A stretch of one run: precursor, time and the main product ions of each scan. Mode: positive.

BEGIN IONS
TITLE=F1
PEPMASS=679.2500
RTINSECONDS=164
337.1051 49
338.1093 12
365.1369 100
366.1408 20
END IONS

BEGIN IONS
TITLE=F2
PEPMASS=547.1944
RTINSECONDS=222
233.0790 14
337.1057 100
338.1087 20
END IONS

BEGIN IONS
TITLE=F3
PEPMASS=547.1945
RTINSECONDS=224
233.0789 12
337.1059 100
338.1091 19
END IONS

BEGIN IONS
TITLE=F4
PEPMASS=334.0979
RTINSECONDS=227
105.0340 27
149.0602 100
150.0640 10
197.0133 5
215.0223 9
END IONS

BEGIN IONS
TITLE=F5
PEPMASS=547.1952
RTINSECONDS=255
233.0787 13
337.1050 100
338.1097 19
END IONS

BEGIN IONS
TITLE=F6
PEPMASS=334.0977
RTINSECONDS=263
105.0340 27
149.0605 100
150.0634 10
215.0229 5
END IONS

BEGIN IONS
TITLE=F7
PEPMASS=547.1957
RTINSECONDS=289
233.0796 18
337.1053 100
338.1088 23
END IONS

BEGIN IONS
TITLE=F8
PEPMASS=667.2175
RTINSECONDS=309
337.1075 37
338.1080 9
353.1013 100
354.0742 4
354.1030 15
373.0675 5
622.0294 37
623.0318 6
END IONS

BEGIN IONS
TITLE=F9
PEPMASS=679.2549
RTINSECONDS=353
337.1062 46
338.1103 11
365.1366 100
366.1415 22
END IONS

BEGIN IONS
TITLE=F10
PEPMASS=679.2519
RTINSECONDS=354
337.1053 59
338.1075 9
365.1378 100
366.1428 23
END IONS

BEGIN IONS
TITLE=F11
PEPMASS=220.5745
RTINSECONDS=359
56.9665 8
77.0386 4
95.0501 15
105.0347 60
106.0384 5
117.0029 5
160.9916 7
179.0026 34
197.0137 64
198.0182 13
201.0057 6
215.0237 100
216.0276 19
219.0182 5
END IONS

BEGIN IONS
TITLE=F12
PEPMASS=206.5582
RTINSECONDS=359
77.0383 12
95.0490 15
105.0353 100
150.9848 19
160.9921 23
168.9951 11
179.0032 58
197.0135 93
198.0163 8
202.0199 7
END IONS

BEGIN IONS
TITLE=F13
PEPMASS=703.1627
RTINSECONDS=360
285.0647 5
389.0469 16
391.0454 4
407.0579 100
408.0614 22
409.0558 29
410.0594 5
END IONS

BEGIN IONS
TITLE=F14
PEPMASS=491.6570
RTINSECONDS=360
105.0341 30
149.0603 53
150.0634 5
197.0135 6
215.0236 10
267.0553 7
285.0658 9
334.0975 100
335.1000 13
371.0818 11
389.0917 10
475.1082 27
476.1114 7
END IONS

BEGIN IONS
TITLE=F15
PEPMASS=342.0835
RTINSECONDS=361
95.0504 6
105.0342 100
106.0370 6
149.0607 52
150.0629 7
150.9850 16
163.0776 14
168.9956 6
195.0122 8
212.9863 17
220.9904 5
230.9946 6
239.0005 21
265.0114 5
283.0261 17
END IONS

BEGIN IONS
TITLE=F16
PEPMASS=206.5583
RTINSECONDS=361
77.0387 21
95.0494 12
105.0345 79
106.0369 13
150.9847 27
160.9915 35
179.0010 69
197.0141 100
END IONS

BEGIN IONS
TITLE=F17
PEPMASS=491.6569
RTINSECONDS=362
105.0339 31
149.0603 52
150.0640 5
197.0127 6
215.0238 11
267.0549 6
285.0654 8
334.0973 100
335.0995 11
371.0822 12
389.0923 9
475.1086 27
476.1125 7
END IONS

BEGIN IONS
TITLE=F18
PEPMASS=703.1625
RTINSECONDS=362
285.0670 4
389.0482 16
391.0448 5
407.0584 100
408.0611 21
409.0558 29
410.0601 5
END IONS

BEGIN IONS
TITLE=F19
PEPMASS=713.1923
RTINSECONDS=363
149.0595 6
285.0650 5
337.1078 12
338.1108 5
371.0860 6
389.0930 6
399.0767 100
400.0821 21
417.0871 66
418.0888 17
END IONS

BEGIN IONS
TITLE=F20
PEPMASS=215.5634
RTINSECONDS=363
56.9666 7
77.0389 8
95.0504 14
105.0342 100
160.9922 20
179.0014 58
197.0130 99
END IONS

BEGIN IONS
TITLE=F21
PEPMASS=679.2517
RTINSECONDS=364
337.1055 49
338.1086 10
365.1367 100
366.1400 21
END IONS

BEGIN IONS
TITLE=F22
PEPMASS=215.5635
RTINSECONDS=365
56.9680 10
77.0400 17
95.0509 16
105.0337 93
106.0386 11
160.9917 12
179.0038 51
197.0128 100
END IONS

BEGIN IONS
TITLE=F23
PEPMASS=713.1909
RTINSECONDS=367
149.0611 4
285.0640 5
337.1058 17
338.1086 6
371.0791 7
389.0943 8
399.0771 100
400.0780 24
417.0883 70
418.0885 13
END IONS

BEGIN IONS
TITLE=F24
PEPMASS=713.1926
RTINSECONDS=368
149.0596 6
285.0692 5
337.1042 27
338.1030 10
371.0784 7
389.0925 8
399.0773 100
400.0782 15
417.0860 61
418.0885 17
419.0881 5
END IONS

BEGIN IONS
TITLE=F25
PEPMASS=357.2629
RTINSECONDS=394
105.0340 33
163.0762 50
164.0806 4
355.2843 6
357.2618 100
END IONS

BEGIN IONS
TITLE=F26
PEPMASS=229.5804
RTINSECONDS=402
77.0384 5
95.0487 10
105.0343 55
160.9907 9
179.0028 35
197.0130 46
202.0157 5
211.0249 5
215.0240 100
216.0297 5
END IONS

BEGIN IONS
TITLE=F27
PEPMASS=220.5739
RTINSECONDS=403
56.9675 6
95.0504 9
105.0350 68
106.0408 8
150.9839 27
160.9925 12
163.0799 5
168.9946 8
179.0036 28
180.0085 4
197.0127 62
198.0176 5
212.9865 5
215.0244 100
216.0296 11
END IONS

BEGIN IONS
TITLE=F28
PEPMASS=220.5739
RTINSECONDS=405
77.0385 14
95.0507 26
105.0357 79
105.0704 6
106.0388 7
147.0906 5
150.9867 21
160.9895 11
168.9953 15
170.0020 5
179.0037 40
184.0008 5
197.0134 65
203.1443 13
212.9856 5
215.0228 100
216.0293 9
END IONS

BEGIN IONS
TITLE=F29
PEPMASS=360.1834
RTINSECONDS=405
105.0341 85
106.0377 8
163.0761 100
164.0804 9
179.0008 4
197.0135 8
215.0230 15
END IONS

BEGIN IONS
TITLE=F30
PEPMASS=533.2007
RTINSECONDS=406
105.0337 67
149.0633 6
163.0764 100
164.0805 10
197.0144 11
209.0678 5
215.0204 17
240.0929 6
301.1119 30
302.1138 6
313.0937 5
341.0700 4
362.1304 88
363.1279 9
381.1059 16
399.1123 50
400.1156 12
503.1395 78
504.1433 25
505.1480 7
521.1503 27
522.1520 8
END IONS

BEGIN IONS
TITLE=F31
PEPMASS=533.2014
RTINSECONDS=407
105.0345 66
106.0368 10
149.0599 5
163.0759 100
164.0815 13
179.0011 6
197.0101 7
215.0241 14
240.0942 7
261.0781 5
295.0826 5
301.1102 39
319.0493 11
362.1291 87
363.1304 9
381.1022 11
399.1129 51
400.1165 10
503.1386 96
504.1444 31
521.1521 34
522.1587 11
END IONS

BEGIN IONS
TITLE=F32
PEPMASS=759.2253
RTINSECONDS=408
163.0774 7
319.0528 4
321.1454 4
365.1408 10
381.1015 9
399.1134 42
400.1150 5
417.0784 19
418.0789 5
419.0757 7
419.1830 9
421.2333 39
422.2360 5
435.0889 100
436.0941 20
437.0864 37
438.0917 6
END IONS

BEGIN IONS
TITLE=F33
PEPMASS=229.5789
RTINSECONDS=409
56.9683 5
95.0495 14
105.0337 79
117.0020 6
160.9942 10
178.9843 10
179.0045 24
197.0134 62
198.0173 7
215.0237 100
216.0257 8
END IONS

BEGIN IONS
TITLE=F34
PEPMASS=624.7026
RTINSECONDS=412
477.9897 4
540.0072 11
622.0303 100
623.0331 17
END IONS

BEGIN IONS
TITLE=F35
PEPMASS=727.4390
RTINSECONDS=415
89.0594 6
102.0685 2
121.0652 3
124.0813 3
133.0855 10
144.0800 3
177.1187 4
199.1256 2
247.2059 6
291.2302 2
365.1361 9
366.1368 4
399.1141 3
407.0578 3
407.2023 2
417.0741 2
435.0902 4
724.4224 4
724.4832 2
724.9337 7
725.4414 3
727.4342 100
END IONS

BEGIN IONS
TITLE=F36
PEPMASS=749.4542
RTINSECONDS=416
121.0665 3
133.0868 11
144.0782 2
149.0967 3
166.0905 5
177.1115 5
210.1228 2
247.2076 10
291.2289 3
337.1008 2
407.2117 2
451.2278 3
495.2586 3
738.4437 2
746.4409 3
746.9452 4
747.4426 4
749.4493 100
END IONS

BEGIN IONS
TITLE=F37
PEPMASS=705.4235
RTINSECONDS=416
365.1370 100
366.1416 18
407.0607 7
702.4099 4
705.4241 98
END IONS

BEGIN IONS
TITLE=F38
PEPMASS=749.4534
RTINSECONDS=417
89.0629 4
133.0849 7
144.0818 4
165.0918 3
166.0911 7
177.1142 5
188.1020 3
247.2086 6
273.2267 3
291.2338 5
407.2075 4
746.4346 5
746.9587 7
749.4490 100
END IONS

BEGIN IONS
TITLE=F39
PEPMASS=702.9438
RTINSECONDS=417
89.0596 18
121.0688 11
133.0872 19
144.0789 8
149.0620 6
165.0952 5
166.0926 7
177.1127 12
247.2078 15
291.2352 21
337.2107 5
365.0898 6
365.1371 100
366.1386 9
389.0589 6
407.0580 29
407.2047 8
408.0650 6
409.0632 6
451.2313 7
END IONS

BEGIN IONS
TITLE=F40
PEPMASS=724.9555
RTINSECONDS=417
71.0870 32
89.0596 60
102.0675 45
133.0867 87
144.0787 90
155.1011 28
166.0932 35
177.1147 48
247.2075 71
292.2383 38
365.1354 100
366.1392 40
407.2072 32
681.2639 31
721.4714 30
END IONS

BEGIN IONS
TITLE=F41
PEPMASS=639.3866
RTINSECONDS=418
89.0612 3
102.0697 2
121.0641 2
133.0875 4
147.0813 1
165.0930 2
166.0889 2
177.1109 1
221.1305 2
247.2076 3
291.2331 2
365.1378 3
636.3771 7
636.8742 5
637.3762 2
637.4097 2
639.3833 100
END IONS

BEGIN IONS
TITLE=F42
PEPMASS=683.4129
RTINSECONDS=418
89.0603 2
121.0663 2
124.0816 3
133.0857 6
149.0603 3
166.0920 2
177.1133 2
188.1013 2
247.2065 5
337.1060 16
338.1101 12
339.1121 3
365.1375 29
366.1405 30
367.1474 7
368.1526 2
371.1674 2
680.3572 2
680.4056 6
680.8994 3
681.4123 2
683.4111 100
END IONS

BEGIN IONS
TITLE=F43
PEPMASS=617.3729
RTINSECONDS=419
133.0880 4
247.2112 4
331.9545 8
337.1089 14
351.9627 7
352.9453 4
353.9594 4
373.9664 5
393.9703 14
413.9797 11
415.9751 14
455.9866 19
457.9821 6
475.9976 19
477.9900 31
540.0081 83
558.0209 30
614.3589 7
614.8645 8
615.3646 4
617.3702 100
END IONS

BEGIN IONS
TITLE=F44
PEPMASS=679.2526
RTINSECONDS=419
337.1053 46
338.1110 11
365.1371 100
366.1413 25
END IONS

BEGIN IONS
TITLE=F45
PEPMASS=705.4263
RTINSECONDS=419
89.0603 3
133.0871 6
144.0749 4
166.0923 5
177.1186 3
247.2038 4
365.1378 57
366.1383 7
389.0466 5
407.0580 20
408.0577 5
409.0547 6
451.2355 4
702.4246 7
702.9199 4
705.4227 100
END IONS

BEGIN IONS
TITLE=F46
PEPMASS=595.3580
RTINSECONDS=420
89.0604 2
121.0662 3
133.0862 4
177.1138 2
291.2356 3
407.1986 2
552.3000 2
592.3441 10
592.8564 7
593.3663 3
595.3586 100
END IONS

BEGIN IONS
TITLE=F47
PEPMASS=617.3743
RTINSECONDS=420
133.0864 5
289.9425 4
331.9571 11
337.1052 10
338.1117 5
351.9619 6
353.9542 7
393.9721 14
413.9768 12
415.9733 13
455.9868 16
457.9874 5
475.9937 16
477.9894 37
540.0067 100
558.0193 29
602.0211 5
614.3611 9
617.3702 90
END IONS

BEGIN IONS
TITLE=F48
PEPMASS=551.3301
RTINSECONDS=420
121.0636 3
133.0846 6
165.0928 3
188.1055 3
337.1073 5
338.1108 5
407.0574 3
407.2039 3
451.2289 3
548.3183 7
548.8260 5
549.3150 6
549.3810 3
549.6495 3
551.3314 100
END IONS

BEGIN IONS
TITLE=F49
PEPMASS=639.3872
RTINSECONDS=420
89.0605 4
133.0859 5
166.0882 3
247.2107 2
365.1399 5
407.2044 3
636.3756 8
636.8716 5
637.3786 3
639.3845 100
END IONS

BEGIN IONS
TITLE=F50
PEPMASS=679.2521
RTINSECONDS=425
337.1057 48
338.1093 13
365.1380 100
366.1413 23
END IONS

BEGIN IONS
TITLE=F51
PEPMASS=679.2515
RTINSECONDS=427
337.1055 50
338.1063 8
365.1377 100
366.1396 23
677.4351 4
END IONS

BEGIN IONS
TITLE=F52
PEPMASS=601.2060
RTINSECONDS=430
105.0358 2
149.0613 2
233.0807 25
234.0863 2
381.0951 28
382.0839 3
407.0593 5
409.0589 3
479.1663 5
601.2047 100
END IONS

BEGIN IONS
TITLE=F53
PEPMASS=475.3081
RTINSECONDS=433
215.0249 6
407.0657 5
472.3012 10
473.3481 100
475.3075 85
END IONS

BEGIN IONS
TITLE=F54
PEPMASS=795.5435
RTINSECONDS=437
365.1379 1
795.5456 100
END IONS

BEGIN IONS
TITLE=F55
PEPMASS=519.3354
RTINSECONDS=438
494.3178 6
516.3247 6
516.8248 6
517.3737 64
519.3318 100
END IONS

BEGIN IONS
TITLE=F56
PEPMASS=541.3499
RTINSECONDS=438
538.3298 7
539.3468 6
541.3430 100
END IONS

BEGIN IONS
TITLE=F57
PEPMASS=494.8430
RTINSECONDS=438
105.0354 100
133.0849 54
144.0804 50
END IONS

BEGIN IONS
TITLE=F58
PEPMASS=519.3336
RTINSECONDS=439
516.3270 6
517.3742 100
519.3321 46
END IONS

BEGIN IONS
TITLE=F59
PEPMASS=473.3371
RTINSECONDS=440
133.0825 70
215.0249 100
450.2879 95
END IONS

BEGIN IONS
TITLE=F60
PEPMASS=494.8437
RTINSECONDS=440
494.3147 100
494.5692 35
494.8138 38
495.3170 38
END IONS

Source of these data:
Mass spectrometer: maXis
Sample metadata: method: C18 RP-UPLC maXis Impact positive mode; run type: blank
